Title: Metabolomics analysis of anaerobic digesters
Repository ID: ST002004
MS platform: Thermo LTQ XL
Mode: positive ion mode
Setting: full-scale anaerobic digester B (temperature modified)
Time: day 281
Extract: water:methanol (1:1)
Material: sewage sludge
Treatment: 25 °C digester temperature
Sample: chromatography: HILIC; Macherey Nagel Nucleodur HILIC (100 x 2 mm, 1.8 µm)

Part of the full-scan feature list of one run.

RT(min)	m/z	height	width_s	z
1.13	707.075	2.7e4	55	-
1.13	721.054	1.5e4	22	-
1.13	289.040	1.1e4	18	-
1.13	285.031	9.4e3	7	-
1.14	711.069	1.8e5	101	1
1.14	709.072	9.7e4	99	-
1.14	717.060	9.0e4	102	-
1.16	287.043	3.9e4	60	-
1.16	88.063	1.4e4	10	-
1.19	438.377	1.8e4	21	-
1.20	195.122	3.6e5	15	1
1.20	82.052	1.1e4	43	-
1.22	715.063	1.7e5	101	-
1.22	512.414	1.1e4	27	-
1.23	283.049	3.8e4	81	-
1.23	452.393	9.1e3	77	-
1.25	217.104	2.9e4	28	-
1.25	133.085	2.2e4	5	-
1.25	234.040	9.4e3	26	-
1.26	338.050	8.8e4	77	-
1.26	285.046	6.3e4	46	-
1.26	243.097	3.1e4	19	-
1.26	89.059	2.9e4	5	-
1.26	232.043	1.9e4	55	-
1.26	209.138	8.5e3	37	-
1.28	177.043	1.6e5	25	-
1.28	127.050	2.7e4	25	-
1.28	130.159	1.3e4	9	-
1.28	344.041	9.0e3	18	-
1.28	194.069	8.6e3	35	-
1.29	179.040	1.3e5	58	-
1.29	719.057	3.6e4	74	-
1.31	340.047	6.2e4	80	-
1.31	168.122	4.5e4	29	-
1.31	342.044	2.5e4	55	-
1.31	299.257	8.7e3	15	-
1.32	151.096	9.7e4	19	1
1.32	336.053	4.3e4	68	-
1.32	124.086	1.3e4	49	-
1.35	88.063	1.4e4	15	-
1.35	124.040	9.9e3	11	-
1.37	89.059	2.5e4	10	-
1.37	113.034	1.1e4	19	-
1.37	318.300	8.2e3	64	-
1.37	269.210	8.1e3	27	-
1.38	151.096	1.1e5	9	-
1.40	215.175	1.5e4	26	-
1.40	267.180	9.9e3	25	-
1.43	165.113	9.4e3	6	-
1.43	660.047	8.3e3	32	-
1.45	212.149	5.4e4	43	-
1.46	59.060	3.0e5	5	-
1.49	195.122	3.3e5	17	-
1.49	177.043	1.4e5	25	-
1.49	502.372	3.0e4	106	-
1.49	233.149	1.2e4	28	-
1.49	716.060	1.2e4	40	-
1.49	283.035	8.5e3	39	-
1.49	297.242	8.3e3	18	-
1.51	79.989	2.2e5	22	1
1.51	710.068	8.4e3	6	-
1.51	196.067	8.1e3	41	-
1.52	230.046	1.4e4	15	-
1.52	199.180	8.9e3	58	-
1.52	287.028	8.1e3	25	-
1.54	83.060	5.2e4	45	-
1.55	60.044	2.3e5	10	1
1.58	181.037	3.0e4	49	-
1.60	175.096	6.8e4	28	-
1.61	79.989	3.0e5	6	-
1.61	89.059	2.4e4	5	-
1.61	133.085	2.0e4	5	-
1.61	261.130	1.7e4	13	-
1.61	101.071	1.2e4	16	-
1.63	64.015	1.4e5	7	-
1.63	88.063	1.0e4	13	-
1.64	242.284	4.8e4	36	1
1.64	210.133	3.0e4	32	-
1.64	134.080	1.0e4	25	-
1.67	59.060	3.1e5	6	-
1.67	164.109	1.4e5	5	-
1.67	142.016	2.4e4	34	-
1.69	245.076	1.9e4	19	-
1.69	234.040	8.5e3	16	-
1.70	114.091	1.7e4	7	-
1.70	89.059	1.5e4	7	-
1.70	415.324	9.9e3	43	-
1.70	397.294	9.6e3	10	-
1.72	79.989	3.1e5	5	-
1.75	60.044	2.6e5	10	-
1.75	306.263	1.9e4	73	-
1.78	716.059	1.3e4	3	-
1.79	81.987	1.7e4	11	-
1.79	165.113	8.2e3	25	-
1.81	468.388	1.1e4	39	-
1.81	79.029	9.4e3	23	-
1.81	245.077	9.2e3	11	-
1.81	344.041	8.6e3	6	-
1.84	101.071	1.8e4	7	-
1.86	79.989	3.2e5	4	-
1.86	89.059	1.5e4	10	-
1.86	503.375	1.2e4	22	-
1.87	459.349	9.6e3	38	-
1.89	59.060	3.3e5	19	-
1.89	159.043	3.2e4	66	-
1.90	60.044	2.5e5	11	-
1.92	114.091	1.4e4	12	-
1.92	240.152	1.4e4	37	-
1.93	733.996	9.9e3	36	-
1.95	256.175	8.6e4	61	-
1.95	406.202	1.7e4	15	-
1.95	122.096	9.7e3	29	-
1.96	731.999	8.4e3	14	-
1.98	136.061	1.1e5	10	-
1.98	266.124	5.2e4	30	-
1.99	81.987	1.4e4	13	-
2.01	257.178	8.8e3	23	-
2.04	79.989	3.7e5	5	-
2.04	239.148	1.6e5	57	-
2.04	243.287	9.3e3	29	-
2.04	105.042	8.4e3	26	-
2.05	60.044	2.8e5	8	-
2.05	287.116	1.6e4	23	-
2.08	164.110	1.6e5	30	1
2.10	81.987	2.1e4	12	-
2.10	88.063	1.4e4	11	-
2.13	59.060	3.2e5	4	-
2.13	168.065	1.2e4	26	-
2.17	252.113	1.4e4	21	-
2.19	206.900	8.0e3	20	-
2.20	59.060	3.3e5	8	-
2.20	60.044	2.8e5	6	-
2.20	64.015	1.9e5	36	-
2.22	136.061	1.4e5	14	-
2.24	252.104	1.7e4	4	-
2.25	268.096	8.5e3	14	-
2.28	60.044	3.2e5	9	-
2.28	252.102	1.9e4	19	-
2.28	358.367	8.0e3	85	-
2.30	101.070	1.4e4	19	-
2.30	330.336	9.7e3	47	-
2.33	252.114	2.0e4	14	-
2.34	81.987	1.7e4	7	-
2.36	88.063	1.4e4	20	-
2.37	254.159	3.9e4	53	-
2.37	124.087	7.9e3	22	-
2.40	136.061	2.4e5	10	-
2.43	60.044	2.0e5	5	-
2.43	234.040	1.1e4	15	-
2.45	128.070	1.4e4	9	-
2.45	122.096	8.7e3	23	-
2.46	219.122	2.2e4	44	-
2.46	372.346	8.4e3	15	-
2.48	227.175	3.2e4	30	-
2.49	289.040	1.1e4	17	-
2.51	59.060	3.3e5	10	-
2.51	60.044	1.7e5	9	-
2.51	252.114	2.7e4	13	-
2.51	230.046	1.5e4	20	-
2.51	88.063	1.1e4	6	-
2.51	196.067	8.9e3	17	-
2.51	327.201	8.0e3	32	-
2.52	177.043	1.1e5	17	-
2.52	179.040	1.0e5	16	-
2.52	259.115	1.0e4	25	-
2.54	714.062	1.5e4	9	-
2.55	300.201	9.3e4	89	1
2.55	482.403	1.7e4	27	-
2.55	285.031	1.1e4	25	-
2.55	254.112	9.4e3	17	-
2.57	283.174	3.7e4	81	1
2.57	394.352	1.3e4	23	-
2.57	546.398	1.2e4	32	-
2.57	230.247	1.0e4	24	-
2.58	468.388	7.9e3	47	-
2.60	148.096	5.0e4	5	-
2.61	252.097	1.4e4	5	-
2.61	88.063	1.2e4	11	-
2.63	252.101	2.4e4	9	-
2.63	288.110	9.7e3	7	-
2.65	60.044	1.8e5	10	-
2.65	231.170	8.1e3	9	-
2.66	83.060	3.3e4	26	-
2.71	252.096	1.9e4	13	-
2.71	287.116	1.9e4	15	-
2.71	305.156	1.6e4	15	-
2.71	252.089	1.0e4	22	-
2.71	377.324	9.1e3	6	-
2.72	137.058	9.5e3	16	-
2.74	252.103	4.8e4	14	-
2.74	252.166	1.2e4	29	-
2.74	253.117	9.1e3	13	-
2.77	79.989	2.5e5	5	-
2.78	145.097	1.5e5	27	-
2.80	253.106	8.8e4	21	-
2.80	252.097	2.4e4	13	-
2.80	252.126	1.4e4	23	-
2.80	252.129	9.8e3	13	-
2.81	252.115	5.6e4	21	-
2.81	252.118	2.4e4	15	-
2.84	79.989	2.9e5	5	-
2.84	81.044	9.8e3	31	-
2.84	181.037	9.4e3	6	-
2.86	268.097	3.7e4	16	-
2.87	60.044	2.2e5	6	-
2.87	128.070	2.8e4	36	-
2.87	118.086	1.4e4	5	-
2.87	537.214	1.1e4	18	-
2.89	251.993	1.3e4	25	-
2.89	286.118	1.2e4	24	-
2.89	268.115	8.9e3	13	-
2.90	88.075	1.8e5	21	-
2.92	269.107	3.0e5	37	-
2.92	268.099	5.1e4	9	-
2.92	252.122	2.3e4	35	-
2.92	253.117	1.1e4	11	-
2.92	111.066	1.0e4	13	-
2.93	388.147	2.8e4	25	1
2.93	268.091	1.3e4	9	-
2.95	268.109	3.7e4	21	-
2.95	137.040	1.4e4	6	-
2.97	137.043	3.9e4	6	-
2.98	144.982	5.9e4	31	-
2.98	287.116	3.3e4	16	-
3.00	715.065	2.1e4	16	-
3.00	404.142	1.6e4	29	-
3.00	308.095	8.0e3	43	-
3.01	64.015	1.9e5	12	-
3.01	59.060	1.9e5	26	-
3.01	69.044	1.1e5	12	-
3.01	270.107	1.7e4	31	-
3.03	60.044	2.7e5	9	-
3.03	81.987	1.8e4	8	-
3.03	154.072	9.3e3	33	-
3.03	96.921	9.1e3	10	-
3.04	101.070	2.3e4	17	-
3.06	148.096	3.3e5	10	-
3.06	287.116	3.8e4	9	-
3.07	60.044	2.0e5	6	-
3.07	137.058	1.2e4	17	-
3.07	130.159	1.1e4	6	-
3.09	268.114	1.3e4	24	-
3.10	553.209	1.5e4	16	-
3.10	268.117	1.2e4	24	-
3.10	268.120	8.9e3	12	-
3.12	267.976	8.1e3	28	-
3.13	79.989	3.5e5	6	1
3.13	130.086	2.9e4	34	-
3.13	136.999	1.1e4	41	-
3.13	270.111	9.0e3	18	-
3.15	273.084	2.5e4	38	-
3.15	224.114	2.0e4	34	-
3.16	139.050	1.7e4	18	-
3.16	182.948	1.0e4	16	-
3.18	157.993	1.3e4	20	-
3.18	89.079	9.1e3	25	-
3.20	268.110	3.7e4	32	-
3.20	269.101	3.4e4	39	-
3.20	252.115	2.5e4	16	-
3.21	268.098	3.1e4	15	-
3.21	111.066	1.3e4	4	-
3.21	179.972	1.2e4	8	-
3.23	60.044	2.7e5	10	-
3.23	64.015	2.1e5	24	-
3.23	192.122	1.2e4	32	-
3.24	148.096	2.3e5	6	-
3.24	138.042	3.0e4	42	-
3.24	252.117	1.1e4	6	-
3.24	715.066	1.0e4	8	-
3.26	88.075	2.1e5	20	-
3.26	141.032	8.1e3	39	-
3.27	137.092	1.1e4	42	-
3.27	268.118	8.6e3	12	-
3.29	114.091	1.0e4	16	-
3.36	69.044	1.6e5	6	-
3.36	272.100	5.5e4	32	-
3.36	287.116	3.9e4	20	-
3.36	175.001	3.0e4	35	-
3.38	231.170	2.2e4	41	-
3.38	137.068	9.0e3	9	-
3.39	217.154	1.2e4	26	-
3.41	60.044	2.7e5	13	-
3.41	164.109	1.1e5	24	-
3.43	79.989	3.7e5	7	1
3.43	59.060	1.8e5	15	-
3.44	60.044	2.5e5	6	-
3.44	268.098	1.8e4	16	-
3.46	137.022	9.0e3	14	-
3.50	88.075	2.5e5	14	-
3.53	118.086	1.4e4	34	-
3.53	254.096	1.0e4	19	-
3.55	252.103	1.0e4	12	-
3.56	394.353	8.5e3	18	-
3.58	60.044	2.7e5	5	-
3.58	96.921	8.6e3	20	-
3.60	83.060	2.6e4	14	-
3.60	717.062	8.9e3	15	-
3.61	60.044	3.0e5	10	-
3.63	163.016	2.0e4	46	-
3.63	327.201	1.1e4	26	-
3.63	199.180	1.0e4	32	-
3.64	159.043	8.2e4	68	-
3.64	140.081	1.8e4	44	-
3.64	124.086	1.6e4	20	-
3.67	203.138	1.6e4	42	-
3.67	112.895	1.1e4	12	-
3.69	225.054	6.3e4	132	-
3.70	88.075	2.7e5	13	-
3.70	287.116	4.2e4	22	-
3.73	253.093	9.0e4	45	-
3.73	291.048	2.5e4	50	-
3.73	268.109	1.3e4	7	-
3.73	300.053	1.1e4	6	-
3.73	199.038	9.8e3	7	-
3.77	123.091	1.3e4	6	-
3.78	302.305	1.8e4	79	-
3.78	378.321	9.8e3	69	-
3.80	64.015	2.2e5	7	-
3.80	59.060	1.9e5	17	-
3.80	142.016	5.6e4	120	-
3.81	286.118	1.4e4	12	-
3.81	137.058	1.1e4	12	-
3.81	252.114	9.1e3	12	-
3.83	60.044	3.3e5	10	-
3.84	69.044	1.9e5	4	1
3.84	272.196	1.3e4	51	-
3.84	137.058	1.0e4	9	-
3.86	365.157	1.0e4	6	-
3.86	378.148	8.7e3	12	-
3.90	69.044	1.9e5	6	-
3.90	114.091	1.1e4	34	-
3.90	326.047	8.6e3	15	-
3.92	64.015	2.6e5	12	-
3.92	126.066	7.4e4	9	1
3.92	404.142	1.1e4	31	-
3.95	377.145	4.1e4	53	-
3.97	269.078	8.1e3	18	-
3.98	69.044	1.9e5	11	-
3.98	99.055	1.4e4	48	-
3.98	81.044	8.5e3	9	-
4.00	60.044	3.2e5	5	-
4.00	88.075	2.6e5	6	-
4.00	59.060	2.0e5	8	-
4.00	138.049	1.1e5	42	-
4.00	81.987	2.5e4	40	-
4.00	137.092	8.7e3	42	-
4.03	136.059	9.0e3	18	-
4.03	269.093	7.9e3	15	-
4.06	88.075	2.8e5	8	-
4.06	344.227	7.9e4	62	-
4.06	111.066	2.8e4	53	-
4.06	327.201	1.4e4	24	-
4.06	269.095	8.9e3	7	-
4.06	112.050	8.1e3	9	-
4.09	64.015	2.0e5	8	-
4.11	60.044	2.8e5	7	-
4.11	286.118	1.2e4	7	-
4.11	345.231	1.2e4	53	-
4.11	267.072	9.4e3	9	-
4.15	59.060	2.0e5	4	-
4.17	60.044	3.5e5	13	-
4.17	64.015	2.6e5	8	-
4.17	287.116	5.3e4	38	-
4.17	399.259	1.6e4	38	-
4.17	105.042	8.6e3	8	-
4.17	271.091	7.9e3	14	-
4.18	118.086	1.3e4	42	-
4.18	303.308	8.2e3	6	-
4.20	111.066	2.6e4	30	-
4.20	269.080	2.0e4	25	-
4.21	81.987	2.4e4	9	-
4.23	88.075	2.9e5	11	-
4.23	59.060	2.0e5	6	-
4.23	114.091	1.1e4	6	-
4.25	69.044	1.9e5	8	-
4.26	126.066	2.1e5	15	-
4.26	166.974	9.9e3	9	-
4.28	137.051	8.0e3	7	-
4.31	126.066	2.2e5	4	-
4.31	111.066	1.8e4	6	-
4.31	123.092	9.6e3	7	-
4.34	270.091	7.3e4	70	-
4.34	244.190	3.4e4	23	1
4.34	279.158	1.7e4	5	-
4.34	268.097	1.6e4	12	-
4.34	113.045	1.2e4	5	-
4.34	66.149	1.1e4	9	-
4.34	283.026	1.0e4	28	-
4.34	129.077	8.9e3	7	-
4.35	126.066	2.8e5	6	-
4.38	64.015	2.8e5	6	-
4.40	60.044	3.3e5	6	-
4.40	88.075	2.9e5	14	-
4.40	59.060	2.1e5	10	-
4.40	438.378	1.5e4	46	-
4.40	226.180	1.5e4	11	-
4.42	159.043	8.4e4	79	-
4.42	287.116	5.1e4	14	1
4.42	139.049	2.7e4	20	-
4.42	187.144	9.8e3	34	-
